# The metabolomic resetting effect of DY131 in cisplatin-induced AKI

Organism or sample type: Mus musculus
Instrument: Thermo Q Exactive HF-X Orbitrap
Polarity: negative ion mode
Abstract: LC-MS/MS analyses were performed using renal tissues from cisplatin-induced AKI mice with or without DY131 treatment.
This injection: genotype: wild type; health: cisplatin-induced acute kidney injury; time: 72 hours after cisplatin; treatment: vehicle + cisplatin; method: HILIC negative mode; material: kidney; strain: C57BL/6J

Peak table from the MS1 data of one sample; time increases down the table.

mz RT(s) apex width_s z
326.187 570 1.7e4 26 -
84.950 572 4.6e4 13 -
136.963 572 3.5e4 7 -
112.039 573 9.0e4 44 -
294.993 573 5.7e4 51 -
294.880 573 1.7e4 23 -
181.013 573 1.5e4 7 -
283.130 573 1.5e4 19 -
240.870 573 1.4e4 32 -
146.023 574 3.6e4 16 -
177.039 574 3.3e4 81 -
339.200 574 2.3e4 19 -
218.006 575 2.4e4 92 -
182.996 575 1.9e4 11 -
310.174 577 1.4e4 15 -
232.924 579 4.2e4 14 -
328.184 579 1.4e4 10 -
290.946 579 1.4e4 12 -
183.102 579 1.4e4 10 -
85.028 580 5.1e4 17 -
202.025 580 1.3e4 12 -
167.118 580 1.3e4 14 -
299.006 581 1.5e4 21 -
278.176 581 1.4e4 17 -
99.007 582 5.1e4 50 -
232.979 582 4.9e4 9 -
195.050 582 2.7e4 42 -
140.034 582 2.4e4 11 -
278.000 582 1.6e4 11 -
308.855 582 1.5e4 19 -
236.952 583 5.8e4 68 -
225.149 585 1.5e4 19 -
109.039 586 5.6e4 111 -
86.024 586 2.0e4 16 -
169.086 586 1.6e4 20 -
173.081 587 3.1e4 30 -
348.912 587 2.5e4 24 -
203.022 587 2.0e4 62 -
290.946 587 1.4e4 9 -
212.092 587 1.2e4 15 -
244.960 587 2.1e4 35 -
171.909 587 1.4e4 11 -
217.002 588 2.6e5 141 -
227.004 588 5.0e4 61 -
372.970 588 4.2e4 11 -
237.091 588 3.8e4 57 -
164.034 588 2.1e4 100 -
298.156 588 2.0e4 68 -
269.212 588 1.2e4 15 -
82.953 589 1.2e5 84 -
262.953 589 1.1e5 67 -
159.065 589 3.0e4 53 -
134.893 589 2.5e4 10 -
294.880 589 1.9e4 14 -
182.996 589 1.2e4 4 -
201.024 590 1.2e5 105 -
131.034 590 9.4e4 77 -
137.023 590 4.6e4 20 -
192.910 591 4.8e4 44 -
247.989 591 3.4e4 38 -
274.989 591 2.7e4 64 -
186.113 591 1.1e4 6 -
129.055 592 8.2e4 143 -
128.900 592 2.6e4 40 -
153.029 592 2.1e4 37 -
167.982 592 2.1e4 66 -
249.152 592 1.7e4 20 -
313.164 592 1.6e4 8 -
340.931 594 4.5e4 30 -
117.927 594 3.5e4 67 -
305.000 594 2.1e4 37 -
170.081 594 1.4e4 35 -
195.905 596 1.3e5 64 -
272.883 596 1.0e5 33 -
146.045 596 3.7e4 16 -
185.081 596 3.0e4 70 -
126.902 596 2.5e4 9 -
207.011 596 2.4e4 48 -
159.102 596 2.2e4 8 -
350.860 596 1.9e4 16 -
273.883 596 1.9e4 59 -
283.130 596 1.8e4 10 -
299.006 596 1.3e4 17 -
143.070 597 5.8e4 204 -
258.950 597 1.9e4 7 -
138.979 597 1.7e4 7 -
114.935 598 2.0e5 63 -
124.039 598 1.2e5 194 -
310.174 598 1.5e4 16 -
485.134 598 8.8e3 4 -
166.983 599 1.7e5 68 -
198.982 599 5.1e4 78 -
300.967 599 3.4e4 40 -
209.045 599 1.9e4 37 -
197.993 599 1.8e4 30 -
254.882 599 1.7e4 4 -
236.105 599 1.6e4 7 -
199.133 600 2.0e4 19 -
304.927 600 1.6e4 18 -
137.939 601 1.1e5 13 -
256.960 601 5.0e4 27 -
80.916 601 3.3e4 71 -
168.980 601 1.6e4 59 -
276.931 601 1.5e4 48 -
308.187 601 1.5e4 16 -
200.911 601 1.1e4 6 -
232.924 602 1.0e5 32 -
173.956 602 6.6e4 40 -
360.934 602 1.8e4 27 -
299.971 602 1.3e4 15 -
358.909 602 8.2e3 15 -
196.994 603 1.6e5 38 -
336.898 603 6.3e4 36 1
348.935 603 1.3e4 10 -
209.933 604 3.8e4 25 -
310.902 604 3.0e4 35 -
239.016 604 1.5e4 7 -
104.034 604 1.3e4 9 -
268.130 604 8.9e3 7 -
104.540 604 7.6e3 11 -
210.931 605 1.3e5 32 -
254.881 605 1.8e4 4 -
94.029 606 6.7e4 126 -
186.076 606 1.4e4 16 -
284.267 606 1.1e4 7 -
292.891 607 2.8e4 23 -
335.902 607 2.3e4 30 -
313.931 608 2.2e4 29 -
221.030 609 3.8e4 24 -
278.000 609 2.2e4 30 -
338.896 609 1.2e4 8 -
164.071 609 1.2e4 7 -
200.022 610 1.3e4 20 -
195.050 611 1.5e4 10 -
186.112 611 1.2e4 22 -
86.024 612 1.9e4 17 -
211.931 612 1.5e4 16 -
286.911 613 3.2e4 28 -
158.911 614 2.4e4 69 -
192.066 614 8.3e3 5 -
235.953 615 1.2e5 53 -
250.981 615 3.4e4 33 -
95.951 616 7.4e4 28 -
112.954 616 6.3e4 13 -
150.055 616 2.3e4 118 -
269.212 617 9.8e3 14 -
104.034 619 1.1e4 46 -
350.861 619 6.7e3 8 -
328.185 620 1.0e4 13 -
268.130 620 9.8e3 18 -
253.217 621 1.8e4 59 -
207.011 621 1.3e4 16 -
280.236 622 1.1e4 13 -
183.102 622 9.3e3 10 -
418.901 626 1.4e4 34 -
117.927 627 1.8e4 21 -
128.900 627 1.2e4 29 -
194.081 627 1.2e4 19 -
254.015 627 1.2e4 25 -
181.009 628 1.3e4 40 -
299.971 628 7.1e3 12 -
182.045 629 6.8e3 14 -
246.981 630 6.7e3 6 -
182.987 631 1.2e4 18 -
308.186 631 9.3e3 26 -
140.034 633 2.2e4 39 -
180.066 633 1.4e4 27 -
138.969 634 1.6e4 10 -
241.217 634 1.3e4 50 -
389.290 634 8.1e3 9 -
207.050 636 1.1e4 12 -
200.022 639 8.0e3 8 -
180.041 640 9.1e3 6 -
170.081 640 6.1e3 13 -
269.212 641 1.1e4 9 -
107.049 643 9.6e3 5 -
280.236 644 1.4e4 21 -
135.044 646 4.5e4 202 -
306.171 646 7.5e3 10 -
223.028 649 1.4e4 7 -
343.898 649 1.1e4 29 -
138.969 650 2.0e4 12 -
96.008 651 4.8e4 26 -
134.893 651 1.4e4 24 -
107.049 651 1.3e4 5 -
269.212 652 1.0e4 8 -
167.835 652 8.5e3 12 -
347.038 653 8.5e3 11 -
201.112 653 8.0e3 16 -
221.066 654 3.4e4 30 -
233.154 654 2.4e4 61 -
180.065 654 1.5e4 13 -
118.040 656 2.9e4 122 -
226.152 656 1.1e4 12 -
186.932 657 2.0e4 12 -
153.029 657 2.0e4 27 -
240.000 657 1.5e4 12 -
237.091 657 1.1e4 12 -
339.927 658 1.6e4 24 -
310.174 658 1.6e4 10 -
